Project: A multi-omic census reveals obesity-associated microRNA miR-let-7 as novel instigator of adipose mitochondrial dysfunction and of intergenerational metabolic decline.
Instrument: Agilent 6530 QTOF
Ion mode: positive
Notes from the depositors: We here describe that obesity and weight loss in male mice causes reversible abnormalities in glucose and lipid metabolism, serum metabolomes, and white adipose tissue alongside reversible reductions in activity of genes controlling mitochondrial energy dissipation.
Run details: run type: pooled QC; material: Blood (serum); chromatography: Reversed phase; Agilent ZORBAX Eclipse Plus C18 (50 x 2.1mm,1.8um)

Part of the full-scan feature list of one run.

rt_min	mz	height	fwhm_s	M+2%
1.15	375.053	1.6e3	4	-
1.15	121.173	1.3e3	10	-
1.15	261.009	1.2e3	5	-
1.15	548.033	1.1e3	3	-
1.15	196.097	1.1e3	2	-
1.15	505.987	1.1e3	3	-
1.15	277.106	9.3e2	6	-
1.15	141.065	2.0e3	2	-
1.15	216.948	1.5e3	2	-
1.15	393.024	9.3e2	3	-
1.16	248.114	1.7e3	2	-
1.16	103.040	1.5e3	22	-
1.16	564.032	1.4e3	2	-
1.16	198.092	9.6e2	8	-
1.16	548.040	8.7e2	3	-
1.16	356.977	2.7e3	2	-
1.16	371.040	2.1e3	2	-
1.16	236.999	2.0e3	3	-
1.16	194.968	1.9e3	3	-
1.16	298.946	1.8e3	4	-
1.16	215.017	1.8e3	4	-
1.16	323.007	1.6e3	5	-
1.16	527.975	1.5e3	2	-
1.16	288.993	1.3e3	2	-
1.16	98.984	1.2e3	5	-
1.16	193.096	1.2e3	3	-
1.16	505.999	1.1e3	2	-
1.16	106.051	1.1e3	4	-
1.16	586.009	1.1e3	2	-
1.16	260.931	8.8e2	5	-
1.16	436.929	6.7e2	3	-
1.17	408.028	2.8e3	4	-
1.17	192.032	2.4e3	3	-
1.17	334.995	2.1e3	3	-
1.17	157.010	1.9e3	3	-
1.17	381.039	1.4e3	4	-
1.17	152.057	1.3e3	2	-
1.17	190.948	1.3e3	2	-
1.17	158.006	1.2e3	6	-
1.17	274.915	1.1e3	3	-
1.17	358.114	1.1e3	2	-
1.17	150.997	9.3e2	2	-
1.17	200.051	9.3e2	3	-
1.17	336.900	8.5e2	2	-
1.17	358.877	7.3e2	2	-
1.17	430.014	7.2e2	5	-
1.17	512.975	7.1e2	2	-
1.17	101.061	2.0e3	3	-
1.17	161.239	1.8e3	2	-
1.17	588.090	8.0e2	3	-
1.17	380.090	7.7e2	2	-
1.17	104.070	6.8e2	11	-
1.18	186.086	3.2e3	4	-
1.18	263.005	7.1e2	7	-
1.18	344.987	7.1e2	3	-
1.19	189.124	3.8e3	3	-
1.19	383.116	3.8e3	5	-
1.19	217.136	2.0e3	3	-
1.19	241.080	1.6e3	3	-
1.19	318.056	1.0e3	2	-
1.19	263.066	1.0e3	2	-
1.19	138.909	6.9e2	3	-
1.19	284.870	6.8e2	3	-
1.20	204.056	2.7e3	5	-
1.20	222.883	9.7e2	6	-
1.20	127.039	7.9e2	3	-
1.20	227.077	7.7e2	2	-
1.20	220.011	2.2e3	3	-
1.20	55.055	2.1e3	2	-
1.20	170.040	1.9e3	4	-
1.21	301.113	1.2e3	2	-
1.21	178.026	7.4e2	3	-
1.21	146.095	3.2e3	1	-
1.21	187.049	1.1e3	2	-
1.21	176.119	1.1e3	3	-
1.22	251.161	1.7e3	4	-
1.22	263.171	1.3e3	2	-
1.22	158.914	9.3e2	7	-
1.22	250.141	9.1e2	2	-
1.22	336.124	1.1e3	5	-
1.22	209.090	7.7e2	3	-
1.22	74.025	6.9e2	3	-
1.23	121.139	3.7e3	50	-
1.23	249.153	1.5e3	4	-
1.23	357.210	1.2e3	6	-
1.23	270.939	1.0e3	3	-
1.23	289.042	1.0e3	4	-
1.23	144.098	7.2e2	3	-
1.24	212.975	2.0e3	5	-
1.24	171.016	1.3e3	4	-
1.24	107.090	1.1e3	3	-
1.24	276.014	1.1e3	4	-
1.24	106.169	9.4e2	4	-
1.25	90.055	3.5e3	3	-
1.25	245.077	1.8e3	2	-
1.25	310.945	1.5e3	3	-
1.25	214.023	1.3e3	6	-
1.25	358.995	1.1e3	4	-
1.25	224.130	1.1e3	5	-
1.25	463.089	1.1e3	2	-
1.25	221.006	1.1e3	2	-
1.25	288.116	8.4e2	3	-
1.25	248.064	7.1e2	2	-
1.25	289.136	2.4e3	3	-
1.25	172.040	2.1e3	2	-
1.25	441.110	1.7e3	2	-
1.25	226.082	9.6e2	3	-
1.25	117.070	7.8e2	4	-
1.26	141.960	2.6e3	4	-
1.26	177.025	2.1e3	4	-
1.26	318.094	8.8e2	4	-
1.26	332.928	7.8e2	3	-
1.26	206.967	1.4e3	5	-
1.26	182.987	1.2e3	3	-
1.26	323.007	1.2e3	4	-
1.26	269.074	9.1e2	5	-
1.26	367.157	9.0e2	3	-
1.26	359.169	8.5e2	3	-
1.26	127.041	7.0e2	2	-
1.27	324.102	1.7e3	3	-
1.27	477.170	1.2e3	2	-
1.27	178.119	9.0e2	5	-
1.27	341.158	2.8e3	3	-
1.27	345.177	2.0e3	2	-
1.27	164.094	1.5e3	8	-
1.27	146.114	1.0e3	3	-
1.27	265.021	7.8e2	5	-
1.27	64.104	6.9e2	6	-
1.28	196.098	3.7e3	3	-
1.28	86.097	1.9e3	2	-
1.28	130.008	9.5e2	3	-
1.28	126.051	7.5e2	2	-
1.28	189.088	2.8e3	3	-
1.28	158.962	1.9e3	6	-
1.28	224.128	1.1e3	2	-
1.28	333.175	1.0e3	2	-
1.28	178.084	9.9e2	2	-
1.28	222.878	8.1e2	3	-
1.29	227.042	9.8e2	4	-
1.29	265.025	8.6e2	2	-
1.29	131.930	8.3e2	9	-
1.29	169.065	3.5e3	2	-
1.29	314.122	2.6e3	3	-
1.29	383.117	1.6e3	4	-
1.29	126.020	1.5e3	7	-
1.29	170.091	1.3e3	3	-
1.29	198.095	1.1e3	4	-
1.30	140.032	3.1e3	3	-
1.30	172.957	1.9e3	8	-
1.30	131.929	1.2e3	4	-
1.30	174.954	1.1e3	13	-
1.30	318.966	1.1e3	3	-
1.30	102.013	9.8e2	8	-
1.30	81.523	7.4e2	5	-
1.31	162.014	4.0e3	3	-
1.31	130.527	8.0e2	4	-
1.31	194.118	7.6e2	6	-
1.31	141.959	3.1e3	10	-
1.31	158.003	2.4e3	7	-
1.31	261.014	1.0e3	2	-
1.32	165.013	2.8e3	2	-
1.32	332.952	1.0e3	2	-
1.32	272.955	8.4e2	2	-
1.33	310.971	2.9e3	3	-
1.33	220.117	1.5e3	3	-
1.33	359.046	3.1e3	2	-
1.33	294.019	2.2e3	2	-
1.33	375.014	1.6e3	2	-
1.33	281.141	1.5e3	3	-
1.33	299.959	1.5e3	3	-
1.33	282.123	1.4e3	2	-
1.33	268.963	1.4e3	3	-
1.33	593.021	1.2e3	2	-
1.33	207.127	9.1e2	3	-
1.33	541.082	8.4e2	2	-
1.33	459.064	8.3e2	2	-
1.33	343.160	7.0e2	2	-
1.34	144.100	2.9e3	4	-
1.34	390.984	2.9e3	1	-
1.34	337.064	2.8e3	1	-
1.34	286.139	2.5e3	2	-
1.34	447.687	2.1e3	2	-
1.34	397.033	2.1e3	1	-
1.34	267.024	1.8e3	2	-
1.34	543.041	1.4e3	2	-
1.34	565.027	9.5e2	2	-
1.34	1005.063	9.0e2	1	-
1.34	188.011	8.7e2	3	-
1.34	127.037	7.5e2	6	-
1.34	198.037	3.5e3	2	-
1.34	571.038	3.1e3	2	-
1.34	176.055	2.1e3	2	-
1.34	259.005	1.6e3	2	-
1.34	443.053	1.5e3	2	-
1.34	245.060	1.4e3	2	-
1.34	761.049	1.2e3	1	-
1.34	418.988	1.2e3	2	-
1.34	258.110	1.1e3	3	-
1.34	247.128	8.5e2	2	-
1.34	633.073	7.4e2	2	-
1.34	426.064	7.3e2	3	-
1.34	177.084	6.7e2	5	-
1.35	190.119	2.0e3	2	-
1.35	500.979	1.5e3	2	-
1.35	427.094	1.2e3	3	-
1.35	345.993	1.1e3	2	-
1.35	178.995	7.6e2	3	-
1.36	270.961	2.2e3	2	-
1.36	185.040	1.5e3	2	-
1.36	174.035	1.3e3	4	-
1.36	160.059	3.9e3	2	-
1.36	578.119	3.4e3	2	20
1.36	156.069	1.8e3	3	-
1.36	166.076	1.2e3	2	-
1.37	164.920	1.6e3	3	-
1.37	348.072	1.6e3	4	-
1.37	233.985	2.8e3	3	-
1.37	143.118	2.1e3	2	-
1.37	158.116	1.2e3	2	-
1.37	251.983	1.1e3	2	-
1.38	98.984	3.0e3	4	-
1.38	273.086	2.8e3	2	-
1.38	181.010	2.8e3	1	-
1.38	61.011	2.6e3	2	-
1.38	63.045	2.1e3	3	-
1.38	150.977	1.3e3	3	-
1.38	275.020	1.2e3	2	-
1.38	140.067	1.2e3	2	-
1.38	185.982	7.3e2	4	-
1.38	313.975	7.2e2	1	-
1.38	172.040	4.2e3	3	-
1.38	160.132	2.6e3	8	-
1.38	110.032	1.5e3	2	-
1.38	186.072	1.3e3	3	-
1.38	181.068	1.2e3	2	-
1.38	45.034	9.8e2	2	-
1.38	119.035	8.1e2	2	-
1.38	167.021	7.2e2	2	-
1.39	373.035	9.6e2	2	-
1.39	427.086	9.3e2	2	-
1.39	276.108	8.2e2	2	-
1.39	405.024	2.1e3	2	-
1.39	397.055	1.7e3	1	-
1.39	472.986	1.4e3	2	-
1.39	186.076	1.4e3	6	-
1.40	126.021	2.1e3	6	-
1.40	879.021	1.3e3	3	-
1.40	570.960	1.1e3	4	-
1.40	74.060	1.1e3	3	-
1.40	900.997	1.1e3	3	-
1.40	356.945	1.1e3	3	-
1.40	128.067	6.7e2	2	-
1.41	665.014	3.1e3	3	-
1.41	351.055	2.2e3	2	-
1.41	466.980	1.6e3	3	-
1.41	548.973	1.5e3	3	-
1.41	888.976	9.8e2	3	-
1.41	142.086	9.4e2	3	-
1.41	127.042	8.6e2	6	-
1.41	328.986	8.4e2	2	-
1.41	212.009	3.6e3	2	-
1.41	423.007	2.9e3	3	-
1.41	111.009	2.8e3	2	-
1.41	175.115	2.8e3	3	-
1.41	334.969	2.4e3	3	-
1.41	431.006	2.3e3	3	-
1.41	637.017	1.9e3	3	-
1.41	120.066	1.6e3	9	-
1.41	645.017	1.6e3	3	-
1.41	623.026	1.5e3	2	-
1.41	176.105	1.4e3	6	-
1.41	179.055	1.1e3	2	-
1.41	190.124	9.9e2	2	-
1.41	442.973	8.1e2	2	-
1.41	393.984	7.6e2	4	-
1.42	615.035	4.1e3	2	-
1.42	469.104	4.1e3	2	24
1.42	175.119	3.2e3	4	-
1.42	444.996	2.3e3	3	-
1.42	674.972	1.9e3	3	-
1.42	136.508	1.8e3	4	-
1.42	411.032	1.2e3	2	-
1.42	42.035	9.1e2	7	-
1.42	436.982	8.7e2	3	-
1.42	652.993	8.4e2	2	-
1.42	415.971	8.3e2	3	-
1.42	520.976	7.6e2	3	-
1.42	344.928	7.4e2	3	-
1.42	275.101	7.4e2	3	-
1.42	68.997	6.9e2	4	-
1.42	252.972	3.6e3	4	-
1.42	460.963	2.9e3	2	-
1.42	158.154	1.9e3	3	-
1.42	238.002	1.8e3	4	-
1.42	491.088	1.5e3	2	-
1.42	43.018	1.4e3	3	-
1.42	659.004	1.1e3	3	-
1.42	348.067	9.1e2	3	-
1.42	654.968	8.3e2	2	-
1.42	574.290	7.5e2	2	-
1.42	285.988	6.9e2	3	-
1.43	427.016	1.9e3	5	-
1.43	680.988	7.4e2	3	-
1.43	134.041	1.0e3	4	-
1.43	185.038	9.6e2	2	-
1.43	235.000	8.5e2	3	-
1.43	164.091	7.7e2	3	-
1.43	482.944	7.5e2	3	-
1.44	148.095	4.0e3	2	-
1.44	242.984	8.2e2	5	-
1.44	112.049	7.5e2	5	-
1.44	126.054	2.7e3	2	-
1.44	172.957	2.6e3	8	-
1.44	156.074	1.8e3	8	-
1.44	272.009	1.3e3	6	-
1.44	411.046	9.5e2	2	-
1.44	178.122	9.1e2	8	-
1.44	262.998	7.6e2	2	-
1.44	148.002	7.1e2	2	-
1.45	170.079	4.1e3	2	-
1.45	341.173	3.5e3	2	-
1.45	198.038	3.0e3	3	-
1.45	511.253	1.8e3	4	-
1.45	194.116	1.1e3	2	-
1.45	118.174	1.0e3	12	-
1.45	206.029	9.9e2	4	-
1.45	130.528	7.5e2	4	-
1.45	186.072	1.1e3	3	-
1.46	166.086	2.8e3	2	-
1.46	124.094	1.1e3	2	-
1.46	185.986	6.8e2	5	-
1.47	103.040	1.3e3	10	-
1.47	150.975	7.7e2	4	-
1.47	227.005	7.6e2	3	-
1.47	110.011	7.3e2	1	-
1.47	679.105	1.4e3	4	-
1.47	689.059	1.3e3	3	-
1.47	755.093	8.5e2	3	-
1.47	735.084	7.8e2	3	-
1.47	161.004	6.9e2	4	-
1.48	355.073	2.2e3	3	-
1.48	673.091	9.8e2	3	-
1.48	179.047	8.6e2	3	-
1.48	625.135	7.8e2	3	-
1.48	334.047	4.1e3	2	-
1.48	275.569	2.5e3	2	-
1.48	296.108	2.0e3	2	-
1.48	139.049	1.7e3	2	-
1.48	409.085	1.6e3	2	-
1.48	177.032	1.4e3	2	-
1.48	666.074	1.3e3	3	-
1.48	97.969	8.1e2	3	-
1.48	269.565	7.6e2	2	-
1.48	381.090	7.3e2	3	-
1.49	651.111	4.2e3	3	24
1.49	126.064	3.4e3	2	-
1.49	355.076	2.1e3	3	-
1.49	298.573	1.6e3	3	-
1.49	202.032	1.5e3	3	-
1.49	538.126	9.5e2	3	-
1.49	327.060	8.8e2	3	-
1.49	639.127	7.6e2	3	-
1.49	241.155	3.4e3	9	-
1.49	711.121	1.2e3	2	-
1.49	348.070	1.2e3	6	-
1.49	197.051	1.1e3	2	-
1.49	765.045	8.6e2	4	-
1.49	735.093	8.6e2	3	-
1.49	241.011	6.7e2	2	-
1.50	339.157	2.7e3	2	-
1.50	233.114	2.6e3	2	-
1.50	203.115	1.3e3	3	-
1.50	220.128	9.4e2	3	-
1.50	260.974	2.8e3	4	-
1.50	110.034	2.4e3	3	-
1.50	149.023	8.0e2	2	-
1.50	419.311	7.1e2	3	-
1.50	218.023	6.9e2	2	-
1.51	175.021	4.2e3	3	-
1.51	229.976	3.7e3	3	-
1.51	199.069	2.1e3	4	-
1.51	281.075	1.7e3	3	-
1.51	190.083	1.3e3	3	-
1.51	231.050	1.1e3	2	-
1.51	91.020	1.1e3	4	-
1.51	297.039	1.1e3	1	-
1.51	128.070	8.1e2	12	-
1.51	168.002	7.8e2	3	-
1.52	319.070	2.5e3	2	-
1.52	303.056	2.2e3	2	-
1.52	271.001	1.8e3	3	-
1.52	313.012	1.8e3	2	-
1.52	306.154	1.4e3	2	-
1.52	190.028	1.2e3	3	-
1.52	261.105	1.0e3	3	-
1.52	375.996	9.3e2	2	-
1.52	151.055	7.8e2	3	-
1.52	230.157	1.7e3	11	-
1.52	126.020	1.5e3	8	-
1.52	283.090	1.4e3	2	-
